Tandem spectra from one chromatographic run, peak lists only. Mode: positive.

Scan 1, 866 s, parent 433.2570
80.948 8
113.070 7
122.973 13
123.037 10
151.039 10
153.095 7
153.142 9
170.995 10
174.998 8
181.021 7
184.072 15
199.148 8
229.034 7
245.059 7
261.268 7
321.131 7
336.103 7
352.155 9
363.164 8
369.990 8
379.134 8
387.287 10
391.185 8
422.187 7
430.379 13
431.189 7
431.229 9
433.259 100

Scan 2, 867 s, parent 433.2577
107.087 5
133.004 7
138.101 5
142.983 5
143.014 5
163.018 8
177.096 4
178.991 6
180.107 7
181.030 5
181.094 5
184.078 9
192.104 4
193.027 9
203.045 5
209.041 6
211.021 6
221.116 4
243.046 5
265.051 5
275.132 5
287.157 5
363.176 5
395.071 6
427.301 7
431.154 5
431.344 6
433.255 100

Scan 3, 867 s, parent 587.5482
82.947 9
89.060 7
98.069 6
101.063 6
119.084 6
149.055 9
164.079 7
181.053 7
184.993 9
209.078 7
210.078 7
239.133 6
251.122 7
253.117 6
254.147 6
310.318 17
348.265 8
428.418 7
440.089 7
540.002 7
545.455 7
550.977 6
560.992 6
584.291 6
585.192 13
585.291 31
585.522 8
587.545 100

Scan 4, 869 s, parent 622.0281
109.103 7
120.913 5
123.012 5
140.066 5
181.084 8
184.076 6
192.188 7
217.121 5
229.924 6
236.236 12
251.261 5
259.913 5
264.272 15
283.289 7
287.957 10
299.309 8
309.954 8
331.961 9
337.158 6
341.163 8
349.951 5
417.266 6
539.996 13
558.015 10
604.606 12
619.405 15
620.427 12
622.027 100

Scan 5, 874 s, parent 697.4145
124.999 8
184.074 100
697.415 27

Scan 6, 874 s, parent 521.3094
123.079 5
126.031 3
131.069 2
157.064 2
164.084 2
184.072 11
191.147 3
200.067 2
203.107 2
214.089 5
227.039 5
231.121 2
255.117 2
315.138 3
337.292 3
350.211 3
367.820 3
379.237 2
421.307 2
424.324 2
432.249 2
461.281 2
462.377 3
465.246 2
467.253 3
519.261 2
519.805 3
521.312 100

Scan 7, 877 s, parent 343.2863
81.070 5
99.119 6
100.080 5
123.040 7
124.997 5
135.002 5
141.127 4
153.095 6
162.894 5
181.093 10
182.190 7
182.834 5
184.073 100
197.077 4
209.213 4
236.236 9
243.073 5
251.124 7
256.267 9
260.176 4
264.187 4
264.266 25
265.261 15
279.890 4
284.871 5
312.322 5
341.156 7
341.270 4

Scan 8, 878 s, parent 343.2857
79.054 5
82.064 10
86.096 8
95.085 7
127.043 8
184.075 100
185.094 5
186.077 8
192.094 7
216.918 6
236.227 8
240.235 6
246.173 6
250.128 6
264.268 33
265.268 11
269.137 4
283.124 8
297.887 8
309.261 7
311.119 12
325.228 8
337.904 7
341.161 16
341.195 9

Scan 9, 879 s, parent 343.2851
80.948 31
85.103 10
95.086 10
101.071 9
116.081 7
125.001 18
153.097 10
165.090 9
166.110 9
183.067 12
184.072 100
185.075 14
190.897 10
203.005 8
216.919 6
218.914 8
236.236 14
255.125 16
256.259 18
264.268 43
273.141 9
302.132 7
318.125 9
326.212 10
328.164 7
341.152 14
341.404 10
343.286 10

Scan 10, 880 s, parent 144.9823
103.955 8
105.954 3
121.966 100
123.964 12
131.962 24
133.960 3
144.981 27

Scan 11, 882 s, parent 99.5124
78.999 12
79.996 3
83.997 2
88.004 70
89.003 15
97.010 100
98.007 19

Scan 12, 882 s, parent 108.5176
74.996 12
78.998 36
84.000 12
87.003 32
88.004 100
89.998 10
97.009 65
98.012 79
105.016 8
106.014 30

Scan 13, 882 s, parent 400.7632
86.095 7
124.999 7
166.064 3
184.074 100
185.076 8
248.056 3
258.007 4
273.998 3
280.144 3
293.151 4
294.161 13
295.154 4
300.159 4
302.157 5
370.240 3
371.244 14
371.747 6
372.245 9
372.745 3
380.251 29
380.750 14
381.249 13
381.755 7
389.257 50
389.758 19
390.257 18
390.760 6
391.260 6

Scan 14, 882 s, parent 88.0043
76.934 7
79.003 13
79.996 6
84.000 6
88.005 100

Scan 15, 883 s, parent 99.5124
78.999 19
79.997 4
83.997 4
88.004 67
89.002 14
97.010 100
98.007 22

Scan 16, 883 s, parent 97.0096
77.940 11
78.998 21
83.996 11
87.002 10
88.006 80
97.010 100

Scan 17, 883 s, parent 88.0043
75.922 9
78.999 27
79.994 3
83.997 8
88.004 100

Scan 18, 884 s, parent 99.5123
78.999 16
79.997 3
83.997 4
88.004 68
89.003 15
97.010 100
98.007 24

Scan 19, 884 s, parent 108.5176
78.000 25
78.998 17
82.997 15
87.005 72
88.005 94
89.008 15
96.008 19
96.988 8
97.010 100
97.067 11
97.082 7
98.014 93
98.110 4
99.950 4
105.014 10
106.015 69
106.056 7

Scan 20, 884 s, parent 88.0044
76.933 8
77.998 20
79.000 57
79.997 24
84.003 18
85.007 24
88.005 100

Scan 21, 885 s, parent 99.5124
78.999 13
87.005 7
88.004 68
89.002 14
96.009 3
97.010 100
98.006 24

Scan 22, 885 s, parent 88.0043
77.999 32
78.998 29
82.995 25
84.000 69
85.024 50
88.004 100

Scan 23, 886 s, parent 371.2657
83.086 8
86.087 7
104.108 14
118.919 10
124.091 17
136.937 7
162.942 16
166.157 6
166.958 7
172.961 7
177.021 6
180.954 12
184.076 9
191.031 6
198.968 19
248.725 8
258.043 10
265.268 6
272.806 7
289.891 6
300.857 7
335.929 8
356.716 7
362.263 10
362.761 18
363.159 8
366.264 8
371.265 100

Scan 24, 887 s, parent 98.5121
77.998 18
78.999 4
82.998 3
87.004 100
88.005 27
89.006 3
93.003 2
96.009 63
96.034 4
97.010 42

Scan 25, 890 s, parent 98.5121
77.998 16
79.000 3
82.996 4
86.008 2
87.004 100
88.004 5
90.949 3
96.010 54
97.011 12

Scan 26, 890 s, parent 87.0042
77.001 46
77.999 81
81.998 24
87.003 100

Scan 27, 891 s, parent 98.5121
77.999 16
82.996 4
87.004 100
88.005 4
90.947 2
96.010 62
97.009 8

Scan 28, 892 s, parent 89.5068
77.999 15
82.997 5
86.006 3
87.004 100
88.005 2

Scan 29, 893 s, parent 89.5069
77.999 17
82.997 4
86.006 2
87.004 100

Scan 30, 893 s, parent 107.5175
77.004 9
78.999 4
81.998 6
82.996 5
85.004 6
86.006 100
87.004 57
87.107 2
88.933 15
89.941 4
90.904 5
90.945 9
94.965 4
95.013 38
96.009 39
96.034 10
96.928 3
96.997 5
97.010 7
98.012 10
99.947 9
104.016 9
104.912 3
105.031 6

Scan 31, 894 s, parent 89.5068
77.999 18
82.997 4
87.004 100

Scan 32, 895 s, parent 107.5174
77.002 22
77.942 6
77.998 18
79.012 8
85.007 8
86.006 100
87.005 60
88.931 22
89.940 8
90.904 8
93.020 8
95.011 62
96.010 23
97.953 6
98.013 9
99.015 10
99.951 9
100.944 6
104.017 7
105.014 8

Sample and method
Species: Homo sapiens
Instrument: maXis 4G
Preparation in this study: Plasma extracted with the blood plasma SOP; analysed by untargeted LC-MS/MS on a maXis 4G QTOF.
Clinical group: healthy
Material: blood plasma
Title: Nobel twin study blood plasma
